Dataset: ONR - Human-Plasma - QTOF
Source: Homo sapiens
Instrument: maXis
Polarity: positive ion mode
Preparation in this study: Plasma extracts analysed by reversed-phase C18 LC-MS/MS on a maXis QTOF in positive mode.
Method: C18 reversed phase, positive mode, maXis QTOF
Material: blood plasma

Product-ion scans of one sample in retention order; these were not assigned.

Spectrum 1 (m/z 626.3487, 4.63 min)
133.0853 2
477.9935 3
478.9946 3
540.0068 3
541.0105 11
542.0175 2
559.0220 5
622.0232 6
623.0316 100
624.0338 30

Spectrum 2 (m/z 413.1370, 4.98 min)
81.0715 4
142.9378 100
157.1020 4
159.1174 4
160.9514 5
185.1323 5
197.1317 4
213.1622 5
253.1945 26
254.2052 7

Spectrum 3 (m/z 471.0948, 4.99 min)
142.9385 23
164.9209 100
304.2199 5
305.1902 7
393.1926 8
468.2882 10
469.2937 6

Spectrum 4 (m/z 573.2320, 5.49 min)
365.2095 5
379.1880 57
381.1974 8
383.2184 11
397.1991 100
398.2018 24
399.2087 25
401.2323 11
573.2293 12

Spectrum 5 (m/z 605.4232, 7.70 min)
145.1036 4
605.4236 100

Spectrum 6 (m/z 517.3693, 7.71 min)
343.2191 4
446.2329 12
447.2314 3
517.3718 100

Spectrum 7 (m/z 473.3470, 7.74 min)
140.0374 14
473.3444 100

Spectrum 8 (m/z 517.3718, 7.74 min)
343.2223 19
345.2286 7
446.2344 10
447.2398 4
483.3011 4
517.3700 100

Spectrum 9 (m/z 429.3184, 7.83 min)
311.2982 11
315.1886 5
321.2072 6
427.2085 4
429.3186 100

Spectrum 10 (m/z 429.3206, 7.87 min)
121.1000 6
155.1439 8
311.2951 21
427.2092 6
429.3180 100

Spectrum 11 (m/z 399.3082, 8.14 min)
135.0816 4
283.2657 6
311.2992 11
312.2961 5
344.2305 5
399.3092 100

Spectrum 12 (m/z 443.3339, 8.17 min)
139.1136 19
149.1362 10
263.2403 12
305.2901 9
361.3448 12
362.3481 9
371.3341 10
389.3429 88
390.3451 45
443.3338 100

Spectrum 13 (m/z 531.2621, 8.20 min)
123.0419 2
187.1461 2
289.1749 2
303.1802 2
319.1127 4
361.2388 8
362.2354 2
375.1671 4
529.3555 5
531.2623 100

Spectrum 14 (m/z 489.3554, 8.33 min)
135.1178 12
153.1262 15
171.1383 10
263.0461 31
319.1094 44
375.1725 50
376.1746 19
451.3050 13
487.3418 19
489.3546 100

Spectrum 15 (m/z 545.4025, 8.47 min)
137.0595 2
361.2380 3
494.0024 3
507.3192 3
509.3303 3
543.3975 5
545.4018 100

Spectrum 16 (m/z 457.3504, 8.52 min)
83.0874 3
123.0786 4
155.1053 3
263.2351 5
315.2242 4
343.2220 14
344.2299 3
345.2363 4
418.3736 3
457.3524 100

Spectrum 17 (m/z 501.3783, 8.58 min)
499.3478 5
501.3774 100

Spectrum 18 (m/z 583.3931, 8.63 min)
80.9489 5
198.8632 5
567.4083 4
581.3653 5
581.4044 6
583.3932 100

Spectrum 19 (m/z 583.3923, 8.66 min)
545.3140 4
581.3201 3
581.3732 7
583.3938 100

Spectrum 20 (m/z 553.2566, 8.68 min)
221.1539 4
239.1637 2
298.3487 3
361.2332 5
419.1833 5
420.1911 2
550.6276 100
551.3258 5
551.6326 54
553.2564 85

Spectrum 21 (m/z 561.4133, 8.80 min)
337.2346 15
525.3521 6
559.4003 23
561.4102 100

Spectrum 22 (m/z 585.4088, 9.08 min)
205.0456 3
209.0817 4
229.1409 4
311.2942 3
361.2350 100
362.2385 27
363.2442 3
583.2991 3
583.3960 5
585.4099 9

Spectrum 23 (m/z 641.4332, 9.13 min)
117.0922 4
137.0080 5
195.0991 4
283.2659 24
284.2655 11
311.2942 15
607.3923 38
608.3910 14
638.6111 9
641.4343 100

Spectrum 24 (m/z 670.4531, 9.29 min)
209.0797 5
256.8171 5
283.2630 7
309.1588 4
311.2935 11
312.2951 8
493.3238 6
667.6370 5
668.6273 4
670.4559 100

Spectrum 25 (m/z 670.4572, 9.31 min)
80.9482 3
123.0429 4
283.2657 3
311.2964 16
312.3008 3
451.2763 3
670.4571 100

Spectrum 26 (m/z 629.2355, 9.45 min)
123.0419 3
331.1046 100
332.1070 24
343.1045 41
344.1060 7
375.1860 3
533.3201 5

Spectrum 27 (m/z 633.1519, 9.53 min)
223.0650 6
281.0515 4
299.0590 4
329.1581 4
355.0721 10
356.0718 4
357.0728 7
358.0689 4
631.4544 3
633.1514 100

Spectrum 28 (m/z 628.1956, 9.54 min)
223.0641 44
225.0491 16
266.9991 14
281.0520 14
285.0118 26
299.0638 33
355.0711 100
356.0703 28
357.0683 18
359.0303 19

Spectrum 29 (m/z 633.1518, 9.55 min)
223.0651 5
224.0633 3
268.9994 3
285.0076 3
287.0024 3
301.0644 5
355.0710 5
356.0692 5
357.0647 8
633.1507 100

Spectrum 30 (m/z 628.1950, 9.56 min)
73.0476 21
223.0642 54
281.0540 28
285.0108 25
299.0634 51
331.0988 19
355.0719 100
356.0712 36
357.0700 28
371.1026 21

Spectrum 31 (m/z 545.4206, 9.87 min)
80.9479 11
123.0438 16
184.8863 13
209.0821 10
263.1607 22
264.1664 10
265.1765 81
298.3475 11
543.3942 13
545.4148 100

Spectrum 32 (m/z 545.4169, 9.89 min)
184.8892 18
198.8612 11
209.0838 15
265.1786 76
298.3437 14
543.3979 20
543.4393 22
545.4161 100

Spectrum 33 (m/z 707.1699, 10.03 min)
223.0648 4
285.0123 3
299.0620 3
301.0589 4
355.0714 4
356.0743 5
357.0670 8
358.0676 3
431.0890 5
707.1686 100

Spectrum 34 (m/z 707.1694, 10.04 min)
223.0649 7
285.0113 4
299.0613 4
343.0192 3
355.0719 6
356.0713 4
357.0693 7
373.0985 4
431.0873 3
707.1703 100

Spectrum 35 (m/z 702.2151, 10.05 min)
223.0631 63
281.0518 27
285.0101 24
299.0620 36
341.0175 23
355.0708 100
356.0708 39
359.0294 49
371.1039 37
429.0870 24

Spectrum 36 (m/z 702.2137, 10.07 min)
223.0620 38
281.0515 20
285.0116 20
299.0611 17
341.0199 18
355.0712 100
356.0722 33
357.0691 19
359.0275 27
371.1028 21

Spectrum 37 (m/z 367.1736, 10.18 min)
123.0407 70
179.0699 56
181.0810 73
235.1285 51
284.2969 100

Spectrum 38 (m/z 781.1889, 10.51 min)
266.9972 3
286.0125 2
301.0583 3
355.0706 10
356.0727 8
357.0692 12
359.0273 3
372.0984 2
431.0883 3
781.1893 100

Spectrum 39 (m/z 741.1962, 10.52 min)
149.0454 32
239.0956 32
281.0511 47
282.0515 25
299.0625 100
300.0621 26
341.0186 26
355.0688 23
359.0305 51
415.0362 31

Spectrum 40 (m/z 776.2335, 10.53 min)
149.0456 19
223.0627 30
299.0621 35
341.0146 30
355.0710 100
356.0714 45
357.0695 25
359.0310 28
371.1021 32
429.0876 31

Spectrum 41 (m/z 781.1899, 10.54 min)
281.0536 5
299.0621 5
355.0721 7
356.0741 8
357.0672 6
359.0280 4
361.0260 4
430.0970 3
431.0838 4
781.1898 100

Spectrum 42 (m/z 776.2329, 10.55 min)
223.0616 33
281.0535 14
299.0644 41
341.0177 28
355.0702 100
356.0711 45
359.0319 19
371.1045 28
429.0922 21
430.0926 17

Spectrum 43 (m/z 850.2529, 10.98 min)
223.0643 21
285.0100 19
299.0622 19
341.0188 21
355.0705 100
356.0705 30
359.0285 27
371.1021 27
429.0883 16
445.1199 14

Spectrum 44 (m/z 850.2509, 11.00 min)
149.0451 15
223.0639 18
299.0609 19
341.0217 22
355.0695 100
356.0712 37
357.0719 25
359.0314 30
371.1028 19
429.0917 28

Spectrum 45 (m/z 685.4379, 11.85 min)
685.4380 100

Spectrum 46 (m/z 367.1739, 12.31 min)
80.9497 45
121.0636 45
123.0424 88
153.0533 47
179.0686 52
209.0805 57
223.0951 58
237.1123 100
365.1609 56
367.1722 53

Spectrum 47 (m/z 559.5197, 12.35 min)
82.9460 5
123.0431 8
137.0576 9
179.1032 5
181.0839 9
197.0814 8
329.1521 6
557.4340 7
557.4919 6
559.5197 100

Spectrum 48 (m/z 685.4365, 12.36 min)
123.0417 19
137.0570 12
195.0998 9
197.0778 18
209.0788 9
295.1156 8
309.1379 8
329.1541 8
683.4432 10
685.4366 100

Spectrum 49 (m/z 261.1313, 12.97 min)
103.0145 4
119.0867 3
123.0402 3
146.0710 4
161.0944 5
164.1094 5
189.0879 4
202.8683 4
259.1121 3
261.1304 100

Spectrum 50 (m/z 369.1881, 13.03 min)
80.9484 63
123.0412 100
175.0365 34
179.1029 72
181.0837 63
183.0614 59
195.1008 45
197.0762 33
209.0780 44
237.1087 51

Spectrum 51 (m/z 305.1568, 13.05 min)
80.9485 29
91.0555 9
138.9083 5
167.9964 11
219.1386 5
303.1405 27
305.1567 100

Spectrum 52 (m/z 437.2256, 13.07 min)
80.9494 36
123.0402 37
209.0801 39
265.1029 28
371.1612 22
435.2197 100

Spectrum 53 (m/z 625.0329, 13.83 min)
393.9711 2
455.9889 2
475.9929 2
477.9891 4
540.0064 12
558.0164 4
622.0285 100
623.0317 18

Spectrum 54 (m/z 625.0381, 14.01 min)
393.9706 2
455.9871 2
475.9942 3
477.9894 4
540.0060 11
558.0172 3
622.0289 100
623.0317 17
